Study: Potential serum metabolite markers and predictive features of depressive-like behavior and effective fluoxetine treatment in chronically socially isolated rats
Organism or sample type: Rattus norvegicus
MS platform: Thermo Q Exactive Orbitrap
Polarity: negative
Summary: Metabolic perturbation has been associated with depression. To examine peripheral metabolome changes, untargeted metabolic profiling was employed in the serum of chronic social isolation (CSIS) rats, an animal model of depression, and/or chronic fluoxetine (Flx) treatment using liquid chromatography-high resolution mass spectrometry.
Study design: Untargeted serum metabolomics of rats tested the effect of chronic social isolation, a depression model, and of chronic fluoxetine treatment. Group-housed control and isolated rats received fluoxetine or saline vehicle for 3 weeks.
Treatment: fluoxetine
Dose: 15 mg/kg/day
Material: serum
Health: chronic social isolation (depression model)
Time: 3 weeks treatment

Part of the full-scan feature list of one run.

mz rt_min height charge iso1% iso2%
273.0649 2.66 3.0e5 - - -
290.0629 2.66 2.5e5 - - -
605.4060 2.66 1.7e5 1 42 -
265.0410 2.66 1.7e5 - - -
204.0882 2.66 1.0e5 - - -
315.0834 2.66 1.0e5 - - -
111.0214 2.66 6.0e4 - - -
395.0079 2.66 5.3e4 - - -
645.3960 2.66 4.9e4 - - -
184.0623 2.66 4.9e4 - - -
345.1017 2.66 4.4e4 - - -
538.3199 2.66 4.0e4 - - -
142.0520 2.72 5.5e5 1 6 -
642.3863 2.72 5.0e5 1 47 -
64.3788 2.72 3.4e5 - - -
203.9976 2.72 1.2e5 - - -
125.0256 2.72 3.9e4 - - -
290.0339 2.72 3.3e4 - - -
577.3743 2.78 3.6e5 1 35 -
252.0878 2.78 3.5e5 - - -
189.0583 2.78 3.2e5 - - -
177.0413 2.78 2.2e5 - - -
145.0517 2.78 1.6e5 - - -
262.0025 2.78 1.3e5 - - -
165.0235 2.78 1.3e5 - - -
89.0023 2.78 1.1e5 - - -
614.3544 2.78 1.0e5 - - -
105.0205 2.78 9.9e4 - - -
271.1298 2.78 9.8e4 - - -
203.0569 2.78 9.4e4 - - -
334.1330 2.78 9.0e4 - - -
168.0675 2.78 8.9e4 - - -
159.0308 2.78 8.3e4 - - -
306.9950 2.78 6.9e4 - - -
321.0107 2.78 6.9e4 - - -
336.1484 2.78 4.7e4 - - -
173.0464 2.78 4.6e4 - - -
119.0264 2.78 4.4e4 - - -
247.0760 2.78 4.2e4 - - -
276.0544 2.78 3.9e4 - - -
275.1135 2.78 3.8e4 - - -
64.3777 2.78 3.1e4 - - -
84.9912 2.78 2.5e4 - - -
232.0828 2.78 2.1e4 - - -
225.0619 2.78 1.7e4 - - -
243.0641 2.83 5.2e5 - - -
202.0728 2.83 2.7e5 - - -
174.0779 2.83 2.0e5 - - -
587.3355 2.83 1.9e5 - - -
245.0612 2.83 1.9e5 - - -
161.0229 2.83 1.4e5 - - -
400.0496 2.83 1.0e5 - - -
234.0621 2.83 9.5e4 - - -
398.1009 2.83 9.1e4 - - -
589.3330 2.83 7.0e4 - - -
806.4154 2.83 5.6e4 - - -
124.0780 2.83 5.2e4 - - -
297.1191 2.83 5.2e4 - - -
853.4064 2.83 4.9e4 - - -
158.0468 2.83 2.4e4 - - -
181.0185 2.83 2.3e4 - - -
144.0677 2.83 2.3e4 - - -
191.0934 2.83 2.1e4 - - -
249.0979 2.83 1.9e4 - - -
106.0059 2.83 1.2e4 - - -
208.0655 2.89 5.4e5 1 9 -
347.1168 2.89 3.7e5 1 20 -
680.4019 2.89 2.6e5 1 37 -
494.2579 2.89 2.4e5 1 27 -
253.0927 2.89 1.9e5 - - -
128.0312 2.89 1.7e5 - - -
611.0691 2.89 1.5e5 - - -
708.4335 2.89 1.4e5 1 52 -
89.0473 2.89 1.3e5 - - -
155.8752 2.89 1.2e5 - - -
169.0184 2.89 1.2e5 - - -
188.9504 2.89 1.2e5 - - -
247.0281 2.89 1.0e5 - - -
200.0207 2.89 9.8e4 - - -
549.3429 2.89 9.0e4 - - -
825.3730 2.89 8.7e4 - - -
89.0349 2.89 6.4e4 - - -
157.8731 2.89 6.2e4 - - -
166.0099 2.89 6.0e4 - - -
352.1224 2.89 6.0e4 - - -
288.8769 2.89 4.5e4 - - -
146.0621 2.89 3.9e4 - - -
166.0155 2.89 2.6e4 - - -
128.0535 2.89 2.2e4 - - -
134.0386 2.94 4.3e5 - - -
133.0307 2.94 3.3e5 - - -
456.0607 2.94 3.1e5 - - -
178.0280 2.94 2.0e5 - - -
484.0011 2.94 1.8e5 - - -
132.8690 2.94 1.6e5 - - -
464.3014 2.94 1.5e5 1 30 -
426.0499 2.94 1.5e5 - - -
292.1223 2.94 1.5e5 - - -
227.9611 2.94 1.5e5 - - -
523.3273 2.94 1.2e5 - - -
134.8664 2.94 1.2e5 - - -
108.0467 2.94 1.1e5 - - -
362.1643 2.94 1.0e5 - - -
467.0224 2.94 9.7e4 - - -
294.1377 2.94 9.2e4 - - -
263.0917 2.94 6.3e4 - - -
68.2532 2.94 5.6e4 - - -
231.0623 2.94 4.8e4 - - -
246.9917 2.94 4.5e4 - - -
149.0617 2.94 4.0e4 - - -
424.0323 2.94 3.9e4 - - -
164.8918 2.94 3.6e4 - - -
120.0467 2.94 3.6e4 - - -
556.2994 2.94 3.5e4 - - -
174.0415 2.94 3.3e4 - - -
122.0261 2.94 3.1e4 - - -
96.9610 2.94 3.0e4 - - -
333.1190 2.94 2.5e4 - - -
199.0078 2.94 1.8e4 - - -
117.9300 2.94 1.7e4 - - -
82.0303 2.94 1.7e4 - - -
136.0415 2.94 1.4e4 - - -
187.0255 3.00 3.7e5 1 8 -
279.0596 3.00 2.2e5 1 14 -
164.0130 3.00 1.8e5 - - -
179.0028 3.00 1.6e5 - - -
181.0013 3.00 1.6e5 - - -
162.0406 3.00 1.5e5 - - -
258.0080 3.00 1.4e5 - - -
162.0571 3.00 1.3e5 - - -
244.0463 3.00 1.0e5 - - -
129.0336 3.00 9.9e4 - - -
188.0571 3.00 8.1e4 - - -
248.0775 3.00 7.0e4 - - -
278.0992 3.00 6.5e4 - - -
173.0940 3.00 5.9e4 - - -
237.0441 3.00 5.6e4 - - -
143.0360 3.00 5.4e4 - - -
191.0317 3.00 4.8e4 - - -
305.1239 3.00 4.4e4 - - -
218.9973 3.00 4.4e4 - - -
218.0673 3.00 4.2e4 - - -
231.0876 3.00 3.6e4 - - -
213.0134 3.00 3.5e4 - - -
367.0489 3.00 2.2e4 - - -
332.1173 3.00 2.1e4 - - -
170.0468 3.00 2.0e4 - - -
232.9763 3.00 1.9e4 - - -
91.0043 3.05 3.2e5 - - -
173.0099 3.05 2.6e5 - - -
190.0728 3.05 2.5e5 - - -
254.0493 3.05 1.4e5 - - -
197.0131 3.05 1.1e5 - - -
119.0317 3.05 1.0e5 - - -
195.8115 3.05 9.2e4 - - -
162.8950 3.05 9.0e4 - - -
363.1662 3.05 8.9e4 - - -
144.0465 3.05 7.5e4 - - -
246.0984 3.05 6.9e4 - - -
136.8642 3.05 5.9e4 - - -
191.0389 3.05 5.8e4 - - -
135.0213 3.05 5.0e4 - - -
101.9348 3.05 3.4e4 - - -
185.9946 3.05 2.8e4 - - -
228.9848 3.05 2.7e4 - - -
235.0824 3.05 2.7e4 - - -
92.9754 3.05 2.3e4 - - -
116.9223 3.05 1.5e4 - - -
121.0055 3.05 1.2e4 - - -
240.0337 3.10 1.5e5 - - -
144.9245 3.10 1.3e5 - - -
230.0130 3.10 1.2e5 - - -
115.9221 3.10 1.1e5 - - -
201.0886 3.10 9.8e4 - - -
486.0165 3.10 9.7e4 - - -
270.0593 3.10 3.8e4 - - -
335.0228 3.10 3.7e4 - - -
111.0101 3.10 3.6e4 - - -
239.0775 3.16 2.3e5 1 8 -
228.0341 3.16 1.6e5 - - -
414.0959 3.16 6.1e4 - - -
561.0672 3.16 4.5e4 - - -
428.0653 3.16 4.4e4 - - -
278.1064 3.16 2.7e4 - - -
335.1710 3.16 2.1e4 - - -
141.9249 3.16 1.3e4 - - -
491.0323 3.21 3.0e5 - - -
513.0140 3.21 1.8e5 - - -
133.9929 3.21 1.5e5 - - -
146.0470 3.21 1.4e5 - - -
266.9943 3.21 1.3e5 - - -
160.8430 3.21 5.8e4 - - -
180.9821 3.21 3.0e4 - - -
61.2542 3.21 2.6e4 - - -
242.0495 3.21 2.2e4 - - -
206.0463 3.26 4.5e5 1 12 -
489.0166 3.26 1.3e5 - - -
324.9691 3.26 1.1e5 - - -
508.0584 3.26 9.7e4 - - -
165.0565 3.26 8.5e4 - - -
